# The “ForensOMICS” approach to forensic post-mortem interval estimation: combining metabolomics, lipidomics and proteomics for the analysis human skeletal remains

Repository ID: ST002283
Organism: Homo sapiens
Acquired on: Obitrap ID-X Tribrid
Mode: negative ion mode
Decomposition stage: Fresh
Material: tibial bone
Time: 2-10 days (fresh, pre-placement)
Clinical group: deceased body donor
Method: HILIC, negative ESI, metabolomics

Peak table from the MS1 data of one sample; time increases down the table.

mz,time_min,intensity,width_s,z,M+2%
644.848,8.86,6.8e4,19,-,-
919.596,8.86,6.0e4,19,-,-
442.892,8.86,5.2e4,31,-,-
707.580,8.86,4.1e4,5,-,-
813.599,8.86,4.1e4,13,-,-
377.242,8.86,3.3e4,4,-,-
582.878,8.87,1.2e5,28,-,-
626.545,8.87,7.1e4,4,1,-
436.875,8.87,6.4e4,29,-,-
723.532,8.87,6.0e4,5,1,-
1035.769,8.87,4.2e4,10,-,-
1008.691,8.87,4.0e4,3,-,-
566.900,8.87,3.3e4,15,-,-
656.581,8.87,3.2e4,4,-,-
798.590,8.87,3.2e4,4,1,-
841.618,8.87,2.9e4,5,-,-
876.661,8.88,8.0e4,12,-,-
757.557,8.88,3.0e4,5,-,-
814.638,8.89,5.0e4,5,-,-
841.472,8.89,3.2e4,25,-,-
755.543,8.90,6.8e4,19,1,-
1126.681,8.90,5.7e4,4,1,-
780.563,8.90,4.8e4,23,-,-
753.544,8.91,1.5e5,21,-,-
1022.722,8.91,7.0e4,29,-,-
504.862,8.91,5.9e4,33,-,-
664.586,8.91,4.6e4,4,-,-
844.631,8.91,4.3e4,8,-,-
920.596,8.91,4.2e4,19,-,-
491.399,8.91,3.6e4,10,-,-
935.714,8.91,3.3e4,3,-,-
421.279,8.91,3.0e4,53,-,-
819.657,8.92,5.4e4,4,-,-
951.700,8.92,3.8e4,4,-,-
641.545,8.92,3.5e4,5,-,-
614.525,8.93,8.0e4,5,1,-
840.469,8.93,4.1e4,23,-,-
875.659,8.94,1.6e5,12,-,-
979.747,8.94,7.4e4,19,-,-
767.576,8.94,3.2e4,3,-,-
601.376,8.94,3.0e4,20,-,-
1051.602,8.95,4.6e4,6,-,-
1040.642,8.95,3.9e4,7,-,-
1197.607,8.95,3.5e4,3,-,-
1045.584,8.95,3.4e4,6,-,-
874.661,8.96,1.4e5,5,-,-
983.616,8.96,1.2e5,5,1,29
1019.773,8.96,7.3e4,14,1,-
937.733,8.96,6.1e4,13,1,-
791.604,8.96,5.9e4,11,-,-
858.753,8.96,5.9e4,3,-,-
977.598,8.96,4.5e4,5,-,-
1045.706,8.96,4.1e4,14,-,-
694.596,8.96,4.0e4,6,1,-
933.697,8.96,3.6e4,6,-,-
932.616,8.96,3.4e4,13,-,-
906.669,8.96,3.4e4,4,-,-
638.570,8.96,3.3e4,8,-,-
791.405,8.96,3.1e4,11,-,-
909.636,8.97,1.2e5,5,1,26
1123.602,8.97,1.2e5,5,1,-
858.576,8.97,8.9e4,6,1,-
1129.619,8.97,7.3e4,5,1,-
942.644,8.97,5.8e4,5,-,-
941.631,8.97,5.7e4,4,-,-
1191.588,8.97,5.6e4,4,1,-
980.746,8.97,5.5e4,14,-,-
1034.756,8.97,5.4e4,5,-,-
853.636,8.97,4.7e4,28,-,-
1005.601,8.97,4.5e4,5,1,89
726.475,8.97,3.8e4,14,-,-
747.609,8.97,3.7e4,6,-,-
1113.573,8.97,3.6e4,4,-,-
1053.605,8.97,3.3e4,3,-,-
666.557,8.97,2.9e4,6,-,-
1039.638,8.98,6.0e4,5,-,-
798.606,8.98,3.6e4,5,-,-
858.594,8.98,3.4e4,6,-,-
905.704,8.98,3.3e4,14,-,-
1107.624,8.98,3.2e4,7,1,-
864.812,8.99,7.6e4,5,-,-
761.569,8.99,4.3e4,5,-,-
857.988,8.99,3.8e4,5,-,-
661.398,8.99,3.6e4,29,-,-
870.664,9.01,7.5e4,5,1,-
979.590,9.01,3.9e4,4,-,-
650.570,9.02,1.5e5,6,1,-
1166.772,9.02,1.1e5,4,1,-
838.479,9.02,4.0e4,5,-,-
803.591,9.02,3.5e4,20,-,-
945.637,9.03,1.2e5,5,1,36
957.601,9.03,9.2e4,5,1,31
883.620,9.03,7.2e4,3,1,-
511.173,9.03,6.7e4,20,-,-
1097.588,9.03,6.5e4,7,1,-
961.767,9.03,5.4e4,7,-,-
905.666,9.03,4.3e4,18,-,-
833.565,9.03,3.4e4,19,-,-
769.620,9.03,7.7e4,6,1,-
833.614,9.03,7.1e4,5,1,-
